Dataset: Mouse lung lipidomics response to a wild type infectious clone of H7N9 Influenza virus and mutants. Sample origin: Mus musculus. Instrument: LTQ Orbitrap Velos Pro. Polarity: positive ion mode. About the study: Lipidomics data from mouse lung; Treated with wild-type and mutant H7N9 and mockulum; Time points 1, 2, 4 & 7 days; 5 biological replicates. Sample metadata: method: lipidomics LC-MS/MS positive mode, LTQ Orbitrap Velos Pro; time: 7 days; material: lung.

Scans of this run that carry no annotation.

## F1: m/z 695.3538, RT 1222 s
183.9932 76
185.0055 13
341.3771 19
358.9007 9
385.0511 10
495.3549 10
504.4360 16
510.4688 43
537.4586 9
551.3824 33
553.3296 26
554.5474 31
561.1199 19
562.1356 13
578.3531 15
597.6095 42
601.4708 10
608.3435 12
621.3427 65
622.4149 58
631.6487 11
632.6007 10
634.3387 17
635.5684 15
637.4976 17
645.3453 11
649.4821 10
650.5837 11
651.5178 9
652.3405 14
659.5173 18
662.5049 21
663.6107 32
676.5312 34
677.4808 100
678.4362 31

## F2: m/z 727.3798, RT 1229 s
116.0083 5
174.9524 6
184.0718 28
201.0737 5
206.8756 6
280.1981 6
337.7843 6
369.1803 38
378.0766 7
379.3225 6
383.3073 6
467.6862 6
517.1510 6
525.1541 8
557.2036 26
586.5037 6
613.2654 98
627.1384 6
627.7756 6
634.2501 6
635.0020 5
669.3270 100
714.2684 7

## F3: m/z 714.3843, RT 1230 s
181.0250 4
245.0920 3
283.1075 4
313.1181 12
369.1806 54
557.2029 31
613.2654 100
669.3277 96

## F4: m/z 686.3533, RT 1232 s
183.9829 100
341.1080 2
355.0154 3
356.0416 2
357.0536 3
429.0951 10
430.1330 7
431.0861 20
496.4503 2
545.4272 7
546.3961 11
588.5306 2
627.4269 3
668.3492 9
669.4156 59

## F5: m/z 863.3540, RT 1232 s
116.9673 78
134.9777 3
184.0720 11
195.0346 100
369.1797 3

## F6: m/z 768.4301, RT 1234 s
100.1116 100
181.0248 3
184.0722 6
245.0917 2
283.1071 4
313.1182 9
369.1805 44
557.2028 29
613.2649 83
669.3273 83

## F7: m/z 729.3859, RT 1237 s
184.0432 2
544.4901 3
588.5785 5
602.9690 2
631.6137 4
653.3630 6
669.6462 8
670.4271 21
671.3866 100
672.2627 5
684.6165 2
685.5931 4
697.4943 4
710.6089 3
711.6383 13

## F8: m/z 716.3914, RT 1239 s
181.0249 4
184.0721 28
313.1178 5
314.1215 6
315.1245 3
369.1810 17
370.1837 28
371.1863 21
558.2061 12
559.2086 23
613.2606 2
614.2676 27
615.2715 87
670.3289 10
671.3336 100

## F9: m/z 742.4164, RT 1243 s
90.9829 4
100.1118 4
102.0455 4
184.0719 100
213.8509 4
240.9120 3
326.2275 4
341.3040 8
361.2549 4
369.1797 16
405.1807 4
557.2020 6
563.6997 3
573.1646 4
612.6334 4
613.2635 40
657.1795 5
660.2933 8
669.3265 31

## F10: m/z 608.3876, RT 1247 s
183.9850 100
467.3704 27
590.4139 17
591.3185 2

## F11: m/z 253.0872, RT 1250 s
97.0462 2
107.0953 2
111.0316 5
123.1140 5
125.1647 3
135.0921 2
141.0648 4
151.1244 5
152.9975 4
156.9637 2
168.9316 12
175.0668 5
183.1199 2
193.1088 15
194.9617 45
197.1522 8
207.2087 10
209.1928 2
211.0665 70
217.1907 27
225.1063 6
234.2446 2
235.1428 100
236.2321 3
240.1979 2

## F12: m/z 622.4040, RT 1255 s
135.0797 3
184.0721 100
185.0968 46
186.1006 16
187.0926 16
577.4189 9
578.4178 11
622.4040 3

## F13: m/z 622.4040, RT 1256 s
183.9944 42
481.3612 22
576.4572 6
577.4750 100
578.4442 87
579.3168 3
604.4879 8

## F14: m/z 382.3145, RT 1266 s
101.1131 2
103.0470 100
119.0405 3
136.1773 2
155.0162 4
175.1265 60
217.2140 4
220.1577 2
222.1592 3
229.1860 2
264.0357 3
266.1061 4
272.2884 7
276.8987 6
279.1487 3
290.2637 16
309.2495 3
319.2224 5
322.2780 8
323.2730 7
324.1375 3
337.2611 50
338.3185 5
340.1216 7
347.3465 6
355.0029 3
364.2877 96
365.1887 31

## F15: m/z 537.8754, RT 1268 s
104.1065 2
110.0959 3
149.0439 3
184.0722 4
185.1273 21
187.1428 3
199.1429 4
256.2005 3
263.8999 3
281.0491 3
282.0502 3
299.0599 4
300.0606 4
304.9023 14
322.3089 6
322.9131 21
360.8371 9
391.3663 26
393.3821 5
416.0365 3
419.8502 48
435.8450 7
436.8528 7
453.8549 12
462.4390 2
478.8626 100
537.8746 2

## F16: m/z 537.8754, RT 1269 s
184.0064 5
185.0976 14
199.1441 3
256.2752 6
281.0201 13
281.9825 15
282.9973 16
364.1704 2
365.2054 3
391.3319 66
392.3618 17
393.4598 4
397.3471 2
419.8939 12
429.1725 2
462.4104 13
463.3903 5
475.1249 11
477.8801 13
478.8813 21
479.5433 2
492.2768 2
493.2712 4
494.5687 2
504.1259 23
505.0966 39
519.4343 20
520.2201 94
521.1024 100
521.9572 2

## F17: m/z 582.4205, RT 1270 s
100.1110 4
104.1065 3
114.0925 2
147.1154 4
184.0713 6
239.0450 4
240.0448 3
283.2623 7
319.1318 2
337.0215 23
338.0253 13
342.1088 2
375.3150 2
393.0846 22
394.0874 30
396.3074 2
440.3374 3
441.3518 6
447.9507 3
469.1125 7
470.1170 17
523.3136 4
525.1725 14
526.1802 100

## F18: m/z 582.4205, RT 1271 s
342.1086 3
439.4536 4
440.4827 2
441.3743 18
501.5890 2
519.5435 6
524.4308 44
525.2412 21
526.2286 100
527.2419 9
537.4836 6
564.3854 15
565.4294 5

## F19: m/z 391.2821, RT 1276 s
113.0754 34
148.9262 100
166.9853 22
195.1321 5
251.1262 4
260.9973 25
279.0875 100
285.3162 2
333.1727 2
373.2758 11

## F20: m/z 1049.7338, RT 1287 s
487.3478 4
506.4123 11
507.3975 15
508.4778 9
524.4020 66
525.3861 100
526.3953 73
538.4771 4
539.3934 6
540.4257 6
546.3804 20
627.5303 17
628.4946 31
629.5057 27
988.7125 3
990.6047 3

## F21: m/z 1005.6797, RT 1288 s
341.1564 9
372.2158 9
462.4184 13
482.4203 100
507.4879 10
524.3519 44
538.5754 10
546.4728 10
548.5099 10
585.5381 21
622.2658 11
627.5044 10
629.3746 16
661.6779 14
689.4923 9
699.9771 9
715.5851 12
739.2727 13
745.5654 14
765.6721 12
767.2272 26
786.6772 14
787.6356 43
832.5709 13
846.1429 71
885.5752 31
888.5415 14
890.9924 10
906.8448 10
941.8707 19
945.9143 20
947.6117 10
969.6560 8
973.4520 50
987.6331 66
988.6471 13

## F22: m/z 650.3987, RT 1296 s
184.0307 100
509.5222 15
592.5137 4
606.6073 2
618.4789 2
632.5896 12

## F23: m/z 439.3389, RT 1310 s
97.1104 3
99.0940 5
123.1653 4
151.1450 2
193.1500 2
249.2680 3
267.2427 10
268.2771 2
309.2800 4
341.3051 3
365.3232 4
378.7404 3
379.3450 6
380.2969 3
381.3708 7
383.2088 16
393.9509 13
395.4333 41
396.3310 5
403.3821 3
421.3447 100
422.3469 13
423.4523 2

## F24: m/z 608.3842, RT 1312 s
184.0044 24
467.3170 100
467.9406 4
590.3885 18

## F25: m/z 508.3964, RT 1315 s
104.1064 100
124.9990 10
149.0226 3
163.0143 8
164.0171 2
181.0249 4
184.0720 25
367.3177 3
447.2867 3
448.2877 30
449.2906 18

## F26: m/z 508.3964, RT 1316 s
305.1199 3
307.1357 28
367.3033 10
445.3063 100
448.2927 8
449.2744 3
463.3548 31
490.3880 12

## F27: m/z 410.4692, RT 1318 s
99.1093 3
122.9831 5
141.0820 6
215.0695 3
216.9333 100
217.9052 3
282.1916 2
313.2122 3
347.2582 6
350.3627 7
352.2828 4
365.2234 16
369.1113 7
374.4020 3
375.2913 6
392.2680 33
393.2964 18

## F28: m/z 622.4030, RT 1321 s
183.9892 100
481.3703 70
577.4655 4
578.4520 3
604.3478 16

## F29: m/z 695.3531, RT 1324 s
100.1120 2
184.0719 100
185.0758 12
214.9257 2
259.8560 2
369.0671 2
521.9125 3
648.5086 3

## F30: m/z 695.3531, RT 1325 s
183.9900 65
185.0237 12
195.0367 10
412.6511 8
415.3723 10
438.3965 18
439.2784 9
481.3356 15
506.3836 9
510.5197 47
521.3413 8
531.3499 8
545.5161 11
553.5325 9
554.3864 43
594.3539 10
596.5482 17
597.5338 39
601.6218 9
621.5594 8
631.4694 14
632.4475 13
634.0972 10
635.2974 28
636.3733 15
637.4042 17
650.6151 12
651.5632 13
652.6099 8
657.5365 9
660.4289 9
662.6947 24
663.4682 43
676.4088 20
677.4901 100
678.6017 13

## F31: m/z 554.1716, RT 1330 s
184.1478 3
185.0829 2
195.0767 3
283.1316 2
295.1372 4
297.1903 2
327.1649 5
364.0724 2
365.3849 2
371.2701 7
395.4143 3
413.3746 16
445.5465 2
449.3633 4
455.4106 2
463.5157 2
466.3169 2
473.4872 10
480.3560 2
490.5421 3
491.4703 35
493.5565 3
494.3890 5
495.5067 2
496.4157 5
508.5807 6
509.4149 46
510.2550 4
518.5729 3
519.5632 2
535.5076 19
536.4507 38
537.4827 100

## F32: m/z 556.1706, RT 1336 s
162.0975 6
283.1946 6
297.1519 9
311.3330 17
313.0648 48
316.2229 10
329.2714 7
367.4133 8
371.2455 21
372.1708 8
373.0846 31
381.4009 12
385.2868 7
412.2693 9
425.3794 8
435.4645 7
444.4467 8
447.4447 7
451.4839 14
457.9706 13
469.9455 6
475.4960 14
479.3503 12
492.7378 10
493.4131 58
495.6911 14
496.5356 11
498.3513 9
501.4821 11
510.5475 11
511.4267 42
512.8132 8
521.3025 15
538.4119 100
539.3820 69
547.9200 10

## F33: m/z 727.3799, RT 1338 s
183.9704 100
289.1913 8
298.2155 11
341.3377 9
357.2766 8
411.2409 8
463.4423 10
471.1895 10
481.3712 12
489.2157 16
574.5686 17
575.4288 11
586.4482 18
597.5376 19
606.4209 10
607.7156 12
628.5760 18
629.5209 80
646.6831 15
649.5934 12
650.8524 10
664.0704 14
664.7201 9
666.4998 15
667.4996 60
668.5081 27
669.4703 76
680.7341 8
682.3994 48
683.5958 12
690.8759 10
694.5137 8
695.5764 36
708.8173 32
709.4923 92
710.2363 16

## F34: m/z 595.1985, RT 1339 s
184.0798 19
307.2591 6
321.2226 6
339.1071 6
342.3180 7
351.2545 5
355.2301 5
372.9865 5
392.3994 11
393.3809 11
401.3205 5
413.4190 5
423.3607 11
440.3393 5
453.4401 24
454.3631 100
455.1988 5
463.4014 5
465.3853 7
483.4232 5
488.1154 8
505.5583 5
521.1169 7
532.4468 6
534.6353 5
535.4603 17
537.3621 11
539.4403 5
549.5527 11
550.4337 10
559.4622 7
563.3740 6
576.4966 29
577.4312 82
578.1992 12
579.1044 9

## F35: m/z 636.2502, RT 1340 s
183.9693 83
184.9102 6
223.0768 6
309.2605 5
339.3864 4
353.2599 18
355.0392 4
371.0945 64
392.3271 9
442.0186 5
451.3960 10
477.4384 4
493.5355 5
494.4456 10
495.4246 65
506.3942 4
517.3106 4
519.1487 10
524.4774 60
537.5606 8
538.4832 5
562.3307 4
573.5277 13
575.5896 8
576.4968 14
577.6027 5
578.6250 12
579.3049 17
580.2588 8
591.4230 100
592.4443 22
593.4219 6
604.4497 5
617.4857 28
618.4148 70
619.4321 9

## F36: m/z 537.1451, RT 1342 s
104.1071 3
149.0439 30
150.0424 7
167.0543 6
184.0721 3
185.1285 3
201.1612 2
221.0818 4
222.0826 3
251.1857 3
263.8998 9
281.0498 26
281.9106 4
282.0499 36
299.0600 34
300.0605 42
304.9025 20
322.9124 43
327.9655 3
341.0130 3
342.0187 6
344.9754 8
345.9753 9
359.0256 3
360.0266 5
360.8367 23
376.8362 2
394.8425 6
415.0351 8
416.0351 33
418.8628 3
419.8502 100
435.8420 11
436.8507 9
453.8548 13
478.8624 89

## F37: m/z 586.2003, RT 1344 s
225.0584 5
357.0970 6
359.2418 3
371.0861 10
372.1463 21
373.0579 100
374.0671 54
375.0558 97
449.0928 3
523.0816 27
528.5508 3
540.5326 3
541.2043 4
568.4219 4
569.3630 2

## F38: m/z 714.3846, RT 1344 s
175.0146 3
181.0248 36
184.0720 14
189.0298 8
227.0454 7
239.0452 3
241.0607 3
245.0918 12
257.0562 3
283.1075 19
297.1237 3
313.1179 58
327.1349 2
353.1853 3
369.1805 100
383.1956 3
501.1410 6
557.2028 55
613.2651 51
669.3275 12

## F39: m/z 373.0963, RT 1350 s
92.9377 2
106.0856 12
114.1161 2
127.0143 2
150.8956 3
179.1458 2
266.9982 4
268.9947 14
270.9730 6
275.6968 3
283.0473 6
283.2618 22
284.2622 5
285.0078 29
286.0086 18
287.0052 100
297.9973 2
301.0568 9
311.2947 3
357.0661 39
357.8530 2

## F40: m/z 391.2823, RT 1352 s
113.0674 36
149.0108 95
167.0781 21
251.1286 3
260.9597 26
279.1145 100
331.2497 2
373.3003 13
374.3289 4
